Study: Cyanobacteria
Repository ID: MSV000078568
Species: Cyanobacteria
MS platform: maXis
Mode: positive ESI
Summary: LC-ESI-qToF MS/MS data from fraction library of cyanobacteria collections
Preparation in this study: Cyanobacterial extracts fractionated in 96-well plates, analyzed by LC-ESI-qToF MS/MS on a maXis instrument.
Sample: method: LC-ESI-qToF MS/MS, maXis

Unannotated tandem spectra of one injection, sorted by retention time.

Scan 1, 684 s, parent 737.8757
735.5437,1.00; 735.5014,0.99; 606.4601,0.52; 734.5485,0.46; 399.2962,0.42; 609.4366,0.36; 391.2260,0.35; 175.1283,0.33
566.2377,0.33; 483.2773,0.33; 135.0806,0.31; 448.2338,0.31; 456.3716,0.30; 488.3760,0.30

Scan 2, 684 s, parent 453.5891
250.1441,1.00; 211.0486,0.88; 451.2045,0.88; 451.2722,0.88; 164.8583,0.85; 228.2232,0.85; 400.2471,0.83; 413.2856,0.83
279.1704,0.79; 279.7625,0.79; 367.0786,0.75; 394.2347,0.75; 451.3863,0.75

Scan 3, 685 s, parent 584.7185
582.4016,1.00; 582.8991,1.00; 568.4510,0.63; 582.4752,0.61; 209.1191,0.60; 226.9474,0.54; 279.1904,0.49; 584.7103,0.48
125.0918,0.47; 421.2360,0.47; 530.3972,0.47; 167.1657,0.46; 191.1772,0.46; 262.2430,0.46

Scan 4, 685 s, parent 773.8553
771.4898,1.00; 771.5536,0.47; 495.2902,0.43; 519.2983,0.41; 771.5904,0.39; 520.3018,0.34; 591.4925,0.32; 770.6048,0.23
325.2269,0.21; 771.9589,0.19; 771.7030,0.18; 521.3074,0.18; 376.0969,0.17; 221.1163,0.17

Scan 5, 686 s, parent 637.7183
569.4544,1.00; 635.4920,0.37; 634.5019,0.29; 570.4566,0.28; 571.4617,0.14; 450.3196,0.14; 635.4139,0.13; 634.4219,0.12
226.9492,0.11; 263.1335,0.11; 635.5513,0.11; 362.9336,0.09; 208.1767,0.09; 570.5214,0.08

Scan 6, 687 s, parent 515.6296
193.1175,1.00; 237.1071,0.48; 497.4559,0.28; 513.4150,0.16; 498.4560,0.13; 293.2899,0.12; 302.2550,0.11; 188.1364,0.10
411.1222,0.10; 226.9512,0.09; 109.1050,0.09; 194.1210,0.09; 450.2055,0.09; 513.2274,0.09

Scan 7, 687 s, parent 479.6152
477.4236,1.00; 441.2998,0.66; 161.0767,0.62; 278.0591,0.49; 459.3629,0.47; 160.0706,0.44; 250.1422,0.44; 343.1305,0.43
226.2266,0.41; 256.2912,0.41; 99.9403,0.40; 129.9867,0.39; 134.0932,0.39; 413.1299,0.39

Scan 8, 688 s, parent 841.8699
773.5209,1.00; 774.5239,0.46; 775.5248,0.13; 795.5008,0.07; 226.9518,0.05; 294.9332,0.04; 566.8927,0.04

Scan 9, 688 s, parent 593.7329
591.5259,1.00; 244.1464,0.98; 591.2243,0.98; 335.2636,0.93; 591.4689,0.85; 327.3354,0.78; 262.2259,0.75; 389.2167,0.75
550.6172,0.75; 441.2507,0.73; 492.5503,0.73; 548.3783,0.73; 590.4251,0.73; 309.3232,0.71

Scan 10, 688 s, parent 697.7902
469.2732,1.00; 695.6133,0.95; 695.4548,0.92; 694.5450,0.84; 671.5435,0.78; 634.5133,0.77; 556.4177,0.70; 694.5961,0.68
243.1400,0.67; 694.4732,0.67; 226.9613,0.65; 631.4967,0.65; 200.9524,0.62; 303.0766,0.59

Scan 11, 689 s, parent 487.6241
456.3416,1.00; 271.9161,0.98; 485.2909,0.98; 226.9494,0.96; 454.3628,0.96; 392.9867,0.88; 215.1812,0.86; 285.0954,0.82
388.3653,0.82; 479.2576,0.82; 289.1922,0.80; 423.3496,0.78; 466.4543,0.78; 485.3404,0.78

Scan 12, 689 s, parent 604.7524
601.4697,1.00; 602.4603,0.79; 601.5359,0.74; 602.5124,0.63; 355.2458,0.60; 447.2589,0.54; 469.3357,0.42; 195.0946,0.40
537.4509,0.40; 317.2724,0.39; 97.0652,0.38; 436.3945,0.38; 264.2695,0.38; 461.3456,0.38

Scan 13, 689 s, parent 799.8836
226.9517,1.00; 796.6639,0.73; 797.5416,0.66; 796.5872,0.54; 521.3072,0.50; 497.3160,0.46; 735.5280,0.45; 796.5510,0.41
797.4703,0.40; 335.2599,0.38; 717.5918,0.37; 784.5532,0.37; 225.1424,0.37; 632.4349,0.36

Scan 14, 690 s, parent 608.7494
605.4962,1.00; 164.9169,0.74; 539.3011,0.74; 606.4891,0.64; 537.4512,0.63; 282.3201,0.61; 138.0534,0.60; 537.5281,0.60
539.4276,0.56; 606.6539,0.51; 353.2342,0.50; 437.2550,0.50; 200.9493,0.47; 336.9206,0.46

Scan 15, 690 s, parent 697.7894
695.5123,1.00; 264.2643,0.73; 226.9485,0.71; 158.9630,0.68; 695.5734,0.66; 498.8978,0.65; 694.4756,0.52; 239.1414,0.52
469.2838,0.50; 500.8979,0.48; 335.1467,0.47; 460.4438,0.47; 665.4615,0.46; 378.3329,0.45

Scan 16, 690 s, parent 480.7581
478.5460,1.00; 478.8825,0.88; 227.2670,0.77; 405.2979,0.63; 155.0830,0.60; 441.2904,0.60; 478.3471,0.60; 218.9099,0.59
464.4704,0.59; 170.1855,0.56; 271.0568,0.52; 439.5298,0.51; 283.3004,0.49; 408.3200,0.49

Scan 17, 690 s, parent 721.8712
718.8170,1.00; 719.8140,0.95; 719.4956,0.80; 685.4394,0.71; 226.9521,0.40; 572.4555,0.40; 658.4911,0.37; 234.1367,0.34
584.5608,0.33; 277.1183,0.32; 473.2774,0.29; 317.2154,0.28; 495.3333,0.28; 678.6631,0.28

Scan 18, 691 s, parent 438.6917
242.2803,1.00; 303.8759,0.66; 149.0293,0.60; 250.0978,0.60; 334.0934,0.53; 270.3257,0.50; 78.0575,0.48; 372.9592,0.48
214.2505,0.47; 371.1597,0.44; 239.1651,0.43; 392.3460,0.43; 406.7036,0.43; 301.1660,0.42

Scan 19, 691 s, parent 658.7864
334.2717,1.00; 655.4463,0.97; 656.5380,0.91; 655.5203,0.76; 656.4816,0.65; 516.3732,0.58; 292.2103,0.53; 525.4156,0.53
625.5069,0.51; 592.4896,0.47; 180.0609,0.46; 200.1398,0.46; 159.9673,0.42; 197.1167,0.42

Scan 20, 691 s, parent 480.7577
242.2824,1.00; 371.1526,0.77; 209.0394,0.73; 439.1444,0.71; 204.2567,0.69; 324.3203,0.64; 343.0785,0.64; 256.2599,0.62
441.3029,0.58; 346.9186,0.56; 437.2907,0.56; 423.3885,0.55; 333.3591,0.53; 167.0275,0.51

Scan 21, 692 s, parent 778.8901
226.9492,1.00; 776.5222,0.36; 775.5458,0.28; 641.4713,0.27; 387.1879,0.26; 158.9661,0.23; 236.1802,0.23; 776.5699,0.22
496.4170,0.21; 776.6144,0.21; 573.4789,0.20; 467.5344,0.20; 509.8650,0.20; 776.9600,0.20

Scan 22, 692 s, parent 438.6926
371.1600,1.00; 436.3808,0.62; 164.1115,0.61; 269.8096,0.54; 373.7712,0.53; 406.2110,0.52; 214.2564,0.51; 407.2664,0.51
399.3223,0.48; 149.0977,0.46; 242.2868,0.43; 436.2520,0.41; 301.1389,0.40; 115.0686,0.39

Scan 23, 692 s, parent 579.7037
577.4402,1.00; 226.9494,0.88; 390.3293,0.86; 536.5725,0.71; 539.3131,0.69; 342.2099,0.65; 250.1801,0.60; 577.3798,0.59
451.1479,0.57; 158.9621,0.54; 223.1963,0.54; 576.8875,0.54; 195.1079,0.52; 492.5376,0.52

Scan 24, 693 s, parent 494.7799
226.9484,1.00; 491.3047,0.30; 492.5450,0.19; 155.8767,0.19; 459.4016,0.18; 362.9261,0.17; 456.3190,0.17; 306.1702,0.17
451.3212,0.17; 198.2193,0.16; 242.2837,0.16; 455.2943,0.15; 492.3041,0.15; 447.3394,0.14

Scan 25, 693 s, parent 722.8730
685.4370,1.00; 719.4886,0.48; 226.9475,0.40; 719.5618,0.37; 686.4488,0.36; 720.4752,0.33; 718.7990,0.33; 537.2919,0.33
277.1377,0.32; 502.3482,0.31; 658.4992,0.30; 719.8212,0.30; 659.5068,0.28; 720.8129,0.26

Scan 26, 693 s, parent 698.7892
226.9513,1.00; 695.5014,0.83; 566.8862,0.81; 696.5142,0.70; 498.8969,0.68; 695.5368,0.68; 520.5017,0.56; 684.4635,0.50
430.9092,0.46; 683.5770,0.46; 695.4501,0.45; 316.1631,0.40; 311.2922,0.39; 381.2834,0.37

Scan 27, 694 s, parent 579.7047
492.5473,1.00; 390.3334,0.98; 226.9504,0.83; 142.9406,0.80; 516.7278,0.61; 251.1853,0.57; 158.9601,0.56; 262.1222,0.54
441.1452,0.54; 577.4178,0.54; 537.5182,0.53; 214.1486,0.52; 285.3031,0.51; 317.2044,0.51

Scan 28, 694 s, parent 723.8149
721.5580,1.00; 685.4368,0.23; 535.2654,0.21; 719.8156,0.19; 686.4447,0.19; 721.6311,0.18; 720.5608,0.18; 721.4719,0.16
343.7100,0.13; 121.1033,0.13; 719.5853,0.13; 586.4705,0.11; 142.1585,0.10; 695.5240,0.10

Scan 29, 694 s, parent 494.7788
226.9509,1.00; 242.2839,0.88; 362.9270,0.52; 492.3134,0.46; 493.2249,0.43; 455.3112,0.39; 55.8909,0.39; 59.0143,0.36
227.2038,0.36; 187.7793,0.31; 158.9628,0.31; 298.8747,0.31; 305.7075,0.30; 113.8404,0.29

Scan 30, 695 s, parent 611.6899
390.3328,1.00; 360.3202,0.56; 391.3313,0.43; 608.4850,0.39; 609.0847,0.31; 244.0767,0.26; 609.3639,0.26; 161.0929,0.24
483.3878,0.24; 359.2119,0.23; 468.3688,0.22; 422.3024,0.21; 282.3105,0.21; 450.3523,0.19

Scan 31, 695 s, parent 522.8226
520.4329,1.00; 270.2406,0.65; 270.3148,0.63; 298.2762,0.49; 271.2432,0.42; 271.3218,0.40; 156.1451,0.34; 263.2476,0.34
176.8241,0.31; 353.0729,0.30; 299.2809,0.29; 521.2835,0.28; 148.1153,0.28; 254.1584,0.28

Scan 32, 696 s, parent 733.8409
730.5002,1.00; 731.5519,0.75; 731.4860,0.64; 730.5715,0.61; 521.4471,0.59; 137.0520,0.53; 259.1730,0.53; 474.3855,0.48
698.9850,0.48; 593.5087,0.46; 401.9272,0.45; 231.1740,0.44; 257.2194,0.43; 455.3505,0.43

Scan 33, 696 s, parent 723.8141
721.5569,1.00; 685.4319,0.25; 535.2733,0.18; 720.4910,0.15; 720.5786,0.11; 721.4832,0.11; 283.0957,0.10; 534.2614,0.10
264.2688,0.10; 686.4339,0.09; 719.8113,0.09; 687.4415,0.08; 455.2740,0.08; 256.1705,0.08

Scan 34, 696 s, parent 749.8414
313.2694,1.00; 747.8505,0.38; 589.4810,0.27; 746.5495,0.26; 590.4875,0.25; 745.5179,0.20; 314.2731,0.19; 747.5673,0.18
709.3866,0.15; 333.2454,0.14; 649.3031,0.13; 243.1456,0.12; 161.1375,0.12; 747.4970,0.12

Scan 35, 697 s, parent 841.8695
773.5170,1.00; 774.5211,0.52; 775.5234,0.17; 497.3086,0.14; 517.2759,0.08; 795.5010,0.07; 776.5322,0.05; 299.0756,0.05

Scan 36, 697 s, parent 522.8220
520.4315,1.00; 519.3964,0.81; 298.2697,0.62; 464.5179,0.44; 256.2507,0.37; 473.9835,0.35; 183.1162,0.30; 270.3067,0.30
484.3545,0.30; 219.2605,0.30; 254.2510,0.30; 520.3537,0.29; 280.2709,0.28; 198.1834,0.27

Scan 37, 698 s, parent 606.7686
603.4036,1.00; 604.4035,0.97; 603.5049,0.75; 348.8231,0.73; 338.2788,0.62; 277.1773,0.53; 363.1832,0.53; 249.1802,0.52
401.8951,0.50; 544.5715,0.50; 584.5499,0.50; 604.4694,0.49; 167.1358,0.47; 498.3928,0.46

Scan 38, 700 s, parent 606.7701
603.4794,1.00; 604.4851,0.77; 604.5215,0.55; 603.4116,0.54; 604.4179,0.48; 588.4985,0.43; 542.5815,0.40; 394.6995,0.40
455.4099,0.40

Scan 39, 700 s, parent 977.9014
773.5159,1.00; 226.9516,0.43; 774.5189,0.41; 497.3020,0.25; 775.5203,0.22; 795.5028,0.21; 931.4654,0.18; 158.9596,0.17
796.4969,0.13; 537.2952,0.13; 776.5333,0.12; 973.6963,0.11; 283.9199,0.11; 975.6172,0.11

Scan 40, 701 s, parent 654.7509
586.4807,1.00; 587.4873,0.29; 588.4998,0.10; 608.4637,0.07; 651.5015,0.06; 652.4891,0.06; 336.2374,0.05; 537.8152,0.05
296.2601,0.05; 307.2586,0.05; 366.2248,0.05; 182.0221,0.04; 272.2446,0.04; 608.5552,0.04

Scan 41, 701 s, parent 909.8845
773.5175,1.00; 774.5211,0.48; 497.3044,0.22; 775.5251,0.11; 659.3625,0.10; 499.3192,0.07; 518.2961,0.06; 776.5370,0.06
907.2048,0.06; 871.2079,0.05; 498.3135,0.05; 907.6414,0.05; 641.3215,0.05; 697.3852,0.04

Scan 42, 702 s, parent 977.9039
773.5158,1.00; 774.5237,0.44; 226.9504,0.33; 931.4838,0.23; 497.3045,0.23; 539.2653,0.21; 796.5110,0.20; 932.4863,0.18
974.7280,0.16; 775.5182,0.16; 517.2789,0.15; 537.2963,0.15; 345.1180,0.13; 607.5101,0.13

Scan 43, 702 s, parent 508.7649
256.2595,1.00; 284.2946,0.93; 506.3111,0.79; 100.0741,0.52; 469.3429,0.49; 505.5287,0.49; 173.1292,0.46; 303.2051,0.45
470.1968,0.45; 200.2114,0.42; 173.0795,0.39; 242.9231,0.39; 130.0100,0.37; 262.2487,0.37

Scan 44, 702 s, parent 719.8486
586.4803,1.00; 587.4841,0.55; 717.5912,0.47; 716.8044,0.26; 716.5876,0.26; 226.9516,0.22; 469.2796,0.20; 717.7939,0.19
362.9269,0.18; 650.4316,0.17; 586.3964,0.16; 716.4940,0.16; 582.4450,0.14; 326.8751,0.14

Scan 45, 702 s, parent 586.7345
313.2732,1.00; 259.2023,0.75; 584.5229,0.61; 548.5040,0.43; 584.4632,0.39; 571.4698,0.35; 568.5319,0.29; 566.5130,0.29
572.4698,0.28; 583.4031,0.28; 200.1524,0.24; 333.2413,0.24; 571.5114,0.23; 583.3502,0.22

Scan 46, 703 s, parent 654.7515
586.4822,1.00; 587.4806,0.42; 651.5438,0.16; 651.4815,0.14; 608.4495,0.12; 652.4936,0.12; 652.4216,0.11; 587.3560,0.10
236.1481,0.09; 620.4135,0.09; 258.1660,0.09; 220.1723,0.09; 285.1542,0.09; 155.0858,0.08

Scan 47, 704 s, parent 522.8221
485.3452,1.00; 520.5421,0.95; 270.3142,0.75; 281.2881,0.75; 489.3226,0.75; 520.5861,0.70; 172.1252,0.66; 519.3267,0.66
520.3244,0.66; 492.4700,0.64; 388.8616,0.63; 315.2555,0.60; 519.4417,0.60; 428.3595,0.59

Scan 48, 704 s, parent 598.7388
596.3880,1.00; 595.3858,0.61; 596.6330,0.45; 373.2802,0.34; 441.3486,0.34; 595.4816,0.34; 158.9680,0.30; 135.0031,0.29
518.6579,0.29; 577.3865,0.28; 354.9084,0.25; 565.0076,0.25; 551.5862,0.25; 596.8844,0.24

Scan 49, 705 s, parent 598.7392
595.3786,1.00; 596.6469,0.55; 595.4977,0.54; 596.3882,0.50; 271.3029,0.37; 537.4485,0.32; 441.3492,0.30; 586.3525,0.28
312.3016,0.27; 596.6014,0.26; 546.5001,0.25; 578.5134,0.25; 315.2377,0.23; 383.2843,0.23

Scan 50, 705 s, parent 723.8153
469.2772,1.00; 721.5500,0.60; 495.2926,0.56; 720.5458,0.54; 685.4365,0.41; 686.4442,0.29; 470.2793,0.25; 587.4891,0.23
586.4833,0.22; 721.4659,0.19; 285.2413,0.19; 127.0376,0.18; 687.4453,0.17; 243.0818,0.17

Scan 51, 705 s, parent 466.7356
464.3112,1.00; 464.3938,0.99; 451.9062,0.67; 301.1744,0.65; 214.2511,0.61; 465.2012,0.61; 465.2346,0.59; 338.3458,0.58
193.0793,0.57; 463.3052,0.55; 129.9895,0.54; 215.0878,0.54; 243.2859,0.54; 425.3336,0.54

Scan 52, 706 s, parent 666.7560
598.4784,1.00; 599.4886,0.36; 664.4550,0.22; 600.4883,0.16; 664.5410,0.16; 171.0850,0.15; 663.4465,0.14; 315.2271,0.14
391.2057,0.14; 139.0748,0.13; 187.0442,0.12; 163.1066,0.12; 538.5904,0.12; 351.2106,0.11

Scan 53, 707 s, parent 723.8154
469.2772,1.00; 495.2909,0.68; 685.4394,0.44; 720.5485,0.36; 721.5635,0.33; 470.2789,0.28; 285.2444,0.24; 496.2993,0.17
721.4852,0.17; 721.8190,0.15; 720.8354,0.14; 719.5426,0.14; 185.0391,0.13; 311.2592,0.12

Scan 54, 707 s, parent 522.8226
236.1965,1.00; 278.2658,0.74; 521.3052,0.74; 184.8868,0.72; 389.8449,0.72; 250.8799,0.69; 123.1177,0.68; 234.1459,0.68
455.3684,0.68; 270.2760,0.63; 332.1446,0.63; 347.2946,0.62; 484.3633,0.62; 493.5681,0.62

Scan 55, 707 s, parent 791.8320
723.5023,1.00; 724.5052,0.44; 469.2793,0.18; 725.5076,0.16; 237.2191,0.12; 495.2917,0.10; 470.2853,0.09; 788.5173,0.09
789.5482,0.09; 320.8681,0.08; 428.2891,0.08; 726.5189,0.08; 788.6016,0.07; 153.1217,0.07

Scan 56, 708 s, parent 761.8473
497.3073,1.00; 498.3167,0.61; 505.2739,0.57; 759.5748,0.51; 758.5945,0.41; 226.9513,0.39; 759.4869,0.34; 239.2350,0.30
319.2712,0.27; 362.9285,0.26; 758.5355,0.25; 499.3146,0.25; 650.0204,0.25; 757.5276,0.25

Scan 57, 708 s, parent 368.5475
256.2669,1.00; 312.3244,0.96; 130.1574,0.72; 227.1204,0.72; 350.2716,0.65; 231.2171,0.57; 366.1904,0.56; 292.3445,0.49
304.9851,0.48; 310.0237,0.48; 257.2617,0.47; 135.1142,0.46; 366.1409,0.46; 242.9980,0.39

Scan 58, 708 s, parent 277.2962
254.0610,1.00; 231.1566,0.98; 171.9608,0.81; 256.0662,0.81; 275.1638,0.79; 261.0609,0.74; 169.9858,0.55

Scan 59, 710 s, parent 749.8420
495.2963,1.00; 709.3862,0.39; 496.2954,0.37; 746.8483,0.26; 747.8466,0.25; 311.2630,0.20; 712.3847,0.18; 497.3005,0.16
711.3752,0.16; 710.3760,0.15; 745.6085,0.13; 115.0394,0.12; 349.2415,0.12; 608.4729,0.12

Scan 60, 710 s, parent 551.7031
508.5487,1.00; 509.5426,0.83; 268.3097,0.52; 484.5619,0.50; 257.2590,0.49; 109.1036,0.48; 309.2890,0.46; 423.2484,0.46
510.2553,0.46; 549.1396,0.46; 310.2767,0.45; 315.8642,0.45; 442.3686,0.45; 158.9608,0.44

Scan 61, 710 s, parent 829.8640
761.5224,1.00; 762.5272,0.64; 763.5317,0.24; 783.4972,0.16; 425.1336,0.15; 826.6344,0.14; 746.0307,0.13; 826.5954,0.13
505.2703,0.12; 223.1618,0.11; 261.1064,0.11; 189.1680,0.11; 199.1517,0.11; 253.0760,0.10

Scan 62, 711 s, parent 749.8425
495.3828,1.00; 496.3881,0.36; 747.6779,0.22; 311.3119,0.19; 709.5021,0.18; 710.5193,0.16; 746.9802,0.14; 497.3886,0.13
747.9902,0.12; 185.0739,0.10; 711.5125,0.10; 312.3181,0.08; 219.2509,0.07; 610.5912,0.07

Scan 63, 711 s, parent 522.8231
520.5471,1.00; 520.6324,0.93; 312.2949,0.88; 226.9875,0.84; 245.2429,0.83; 508.7967,0.78; 508.5514,0.74; 330.7087,0.72
428.1776,0.72; 453.2497,0.72; 324.3521,0.69; 330.9041,0.69; 459.1153,0.69; 483.4410,0.69

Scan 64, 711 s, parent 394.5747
212.2390,1.00; 380.4409,0.51; 198.2179,0.47; 339.3999,0.47; 226.2551,0.38; 87.8617,0.37; 158.9944,0.37; 135.1247,0.35
156.1639,0.34; 142.1432,0.34; 352.8836,0.34; 226.9940,0.33; 345.2431,0.32; 219.8164,0.30

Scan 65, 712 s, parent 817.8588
749.6523,1.00; 750.6559,0.39; 495.3795,0.21; 815.6696,0.16; 752.6679,0.15; 496.3866,0.14; 751.6643,0.14; 226.9900,0.10
815.8015,0.09; 269.1732,0.07; 383.2836,0.06; 439.3513,0.06; 538.5448,0.06; 739.4386,0.06

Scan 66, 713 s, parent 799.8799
497.4001,1.00; 226.9931,0.74; 543.3901,0.41; 498.4049,0.32; 544.4022,0.27; 158.9925,0.24; 313.3291,0.20; 475.4028,0.19
797.6982,0.18; 185.0711,0.18; 545.3807,0.11; 797.5573,0.11; 796.6844,0.11; 500.4099,0.11

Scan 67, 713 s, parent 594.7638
243.1870,1.00; 592.7475,0.95; 299.2527,0.90; 529.4734,0.90; 562.6424,0.85; 494.5553,0.84; 592.4299,0.82; 482.4730,0.77
184.9246,0.74; 430.9879,0.69; 573.6470,0.69; 592.6016,0.69; 337.3459,0.67; 562.4630,0.67

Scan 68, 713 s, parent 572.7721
554.6103,1.00; 264.3191,0.63; 282.3276,0.60; 555.6217,0.50; 558.5884,0.47; 300.3401,0.35; 536.6013,0.35; 283.3316,0.34
530.6190,0.32; 569.4110,0.31; 537.6144,0.28; 570.1604,0.22; 272.3029,0.21; 522.5646,0.19

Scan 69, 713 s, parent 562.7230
546.5855,1.00; 226.9874,0.75; 559.4735,0.75; 528.5831,0.56; 158.9905,0.48; 280.3161,0.46; 547.5865,0.42; 560.4761,0.35
362.9934,0.32; 290.3012,0.27; 493.2683,0.26; 326.2719,0.26; 503.5089,0.26; 548.6040,0.26

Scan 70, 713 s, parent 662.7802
594.6130,1.00; 595.6176,0.55; 598.5894,0.33; 596.6171,0.10; 599.6008,0.10; 158.9959,0.09; 660.6440,0.06; 659.6694,0.06
616.6057,0.06; 661.0770,0.05; 135.1431,0.05; 660.5356,0.05; 109.1209,0.05; 377.3377,0.05

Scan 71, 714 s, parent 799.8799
226.9501,1.00; 497.3082,0.61; 498.3123,0.15; 797.5839,0.15; 158.9646,0.13; 594.5096,0.13; 543.2944,0.11; 544.2963,0.11
796.5750,0.11; 499.3155,0.10; 637.4707,0.09; 183.0624,0.09; 797.6026,0.08; 595.5131,0.08

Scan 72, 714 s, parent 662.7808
594.5062,1.00; 595.5123,0.52; 598.4838,0.27; 596.5174,0.19; 660.4270,0.16; 660.5212,0.12; 659.5742,0.11; 617.4917,0.10
618.4993,0.09; 173.1186,0.09; 594.3492,0.09; 160.0813,0.08; 317.2370,0.08; 330.2436,0.08

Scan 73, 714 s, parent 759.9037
756.5326,1.00; 647.4506,0.70; 757.5588,0.65; 146.1149,0.49; 226.9494,0.47; 535.3200,0.45; 594.5090,0.44; 649.4482,0.43
757.5178,0.37; 488.8628,0.29; 421.2601,0.27; 109.1001,0.26; 231.0990,0.25; 556.8731,0.25

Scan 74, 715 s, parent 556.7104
553.8810,1.00; 509.5480,0.39; 508.5325,0.37; 554.8777,0.34; 553.3817,0.30; 536.4976,0.29; 554.3630,0.25; 553.6235,0.22
554.4303,0.20; 535.4894,0.19; 257.2644,0.17; 226.2512,0.15; 130.9917,0.15; 429.3478,0.15

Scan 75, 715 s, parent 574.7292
572.5213,1.00; 282.2775,0.53; 554.5179,0.51; 283.2809,0.38; 572.4233,0.35; 536.4985,0.29; 555.5188,0.27; 371.1606,0.25
259.2150,0.22; 572.4564,0.22; 165.1125,0.21; 472.7277,0.21; 188.9784,0.21; 263.1318,0.20

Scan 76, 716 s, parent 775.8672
773.5164,1.00; 497.3075,0.20; 226.9505,0.19; 773.8521,0.16; 498.3077,0.14; 313.2703,0.14; 517.2693,0.14; 773.6115,0.13
706.6302,0.10; 126.9401,0.10; 158.9639,0.10; 475.3185,0.09; 772.5951,0.09; 518.2734,0.08

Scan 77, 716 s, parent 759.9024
647.4458,1.00; 648.4540,0.85; 757.5549,0.85; 756.5798,0.48; 226.9461,0.40; 535.3387,0.33; 694.8585,0.31; 757.4521,0.30
525.3173,0.29; 744.5285,0.28; 520.3306,0.27; 649.4512,0.27; 756.7513,0.27; 236.1493,0.26

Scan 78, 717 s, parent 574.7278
572.5247,1.00; 572.4614,0.64; 554.5121,0.63; 272.2535,0.43; 146.1193,0.39; 530.5225,0.37; 420.8548,0.35; 513.3724,0.34
543.4255,0.34; 313.2791,0.34; 536.4504,0.33; 199.0973,0.32; 463.4711,0.32; 197.2205,0.32

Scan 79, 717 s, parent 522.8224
520.5724,1.00; 282.2727,0.92; 521.3166,0.90; 126.0537,0.63; 173.0815,0.63; 506.4885,0.60; 520.3138,0.58; 346.7415,0.56
464.5126,0.54; 440.2094,0.53; 520.3708,0.53; 355.9766,0.52; 493.4036,0.52; 154.0462,0.51

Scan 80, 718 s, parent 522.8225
520.5736,1.00; 270.3107,0.76; 324.3676,0.66; 109.0968,0.65; 519.3738,0.65; 520.8518,0.65; 171.0325,0.61; 521.2653,0.57
521.1062,0.52; 228.1524,0.51; 240.2668,0.51; 264.2752,0.51; 325.3718,0.50; 154.0486,0.49

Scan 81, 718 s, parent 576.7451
574.4807,1.00; 560.5024,0.18; 489.0989,0.17; 262.2251,0.16; 541.8261,0.14; 536.4435,0.14; 573.3275,0.14; 256.2691,0.14
137.0846,0.13; 558.4916,0.13; 573.5190,0.13; 462.8585,0.13; 226.9487,0.12; 334.1159,0.12

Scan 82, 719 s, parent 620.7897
550.4905,1.00; 520.5748,0.80; 618.4996,0.78; 583.4702,0.63; 158.9624,0.53; 618.4279,0.53; 163.1468,0.48; 279.1653,0.48
494.5621,0.48; 389.7497,0.46; 503.1485,0.46; 618.0983,0.45; 605.5867,0.44; 301.1596,0.43

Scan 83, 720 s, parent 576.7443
574.4788,1.00; 573.5203,0.58; 573.4075,0.54; 534.4977,0.41; 439.1385,0.38; 396.6562,0.37; 428.3143,0.34; 546.3955,0.34
267.2964,0.32; 559.4921,0.32; 256.2576,0.31; 305.1867,0.31; 406.1884,0.31; 282.1031,0.30

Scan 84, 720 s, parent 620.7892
618.5049,1.00; 583.4713,0.60; 617.4543,0.40; 226.9465,0.34; 590.3542,0.34; 369.2163,0.33; 153.1342,0.32; 244.1746,0.31
320.2569,0.30; 600.9509,0.30; 181.1212,0.29; 353.2349,0.27; 306.2026,0.27; 550.4671,0.27

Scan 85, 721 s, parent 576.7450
574.3973,1.00; 574.4655,0.83; 560.5031,0.82; 470.2182,0.63; 171.0747,0.59; 199.0529,0.59; 573.6249,0.59; 229.1461,0.58
363.1770,0.57; 573.5296,0.56; 573.8288,0.54; 316.1677,0.53; 334.2371,0.53; 317.2052,0.52

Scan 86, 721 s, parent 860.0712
757.5936,1.00; 758.5978,0.33; 759.5948,0.33; 857.6779,0.31; 501.3621,0.24; 857.5984,0.23; 789.5555,0.21; 551.5009,0.20
226.9529,0.20; 573.4717,0.20; 393.2867,0.18; 795.5644,0.18; 855.5958,0.17; 715.6265,0.16

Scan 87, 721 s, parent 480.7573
441.2953,1.00; 229.2696,0.80; 449.0766,0.76; 399.2958,0.73; 140.1117,0.66; 165.0080,0.66; 338.2032,0.61; 194.1619,0.59
213.0121,0.59; 445.1090,0.59; 189.0280,0.55; 197.2267,0.55; 371.1573,0.55; 395.9945,0.52

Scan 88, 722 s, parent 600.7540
226.9518,1.00; 598.4016,0.63; 598.4796,0.48; 494.5682,0.42; 589.1749,0.42; 597.6264,0.42; 379.2436,0.41; 158.9580,0.37
185.1252,0.37; 264.2729,0.36; 310.3321,0.36; 537.4367,0.36; 492.5480,0.35; 232.1439,0.34

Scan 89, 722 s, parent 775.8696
773.5209,1.00; 495.2906,0.19; 497.3094,0.17; 226.9523,0.10; 707.2899,0.09; 706.6299,0.09; 772.4909,0.09; 773.6524,0.08
517.2791,0.07; 773.8683,0.07; 711.4993,0.06; 671.3025,0.06; 669.3019,0.05; 772.5609,0.05

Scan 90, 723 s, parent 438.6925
311.2053,1.00; 186.1200,0.96; 371.1621,0.91; 225.1423,0.89; 403.4335,0.87; 409.9382,0.85; 358.1507,0.84; 255.9323,0.82
399.1881,0.80; 365.2349,0.71; 373.1492,0.71; 214.2684,0.67; 242.2863,0.67

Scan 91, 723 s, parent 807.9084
497.3095,1.00; 805.5770,0.73; 226.9474,0.70; 498.3082,0.64; 146.1169,0.56; 805.6314,0.52; 551.3179,0.51; 606.5043,0.50
146.9868,0.47; 275.2369,0.47; 772.0846,0.44; 109.0222,0.39; 142.9427,0.39; 610.5589,0.39
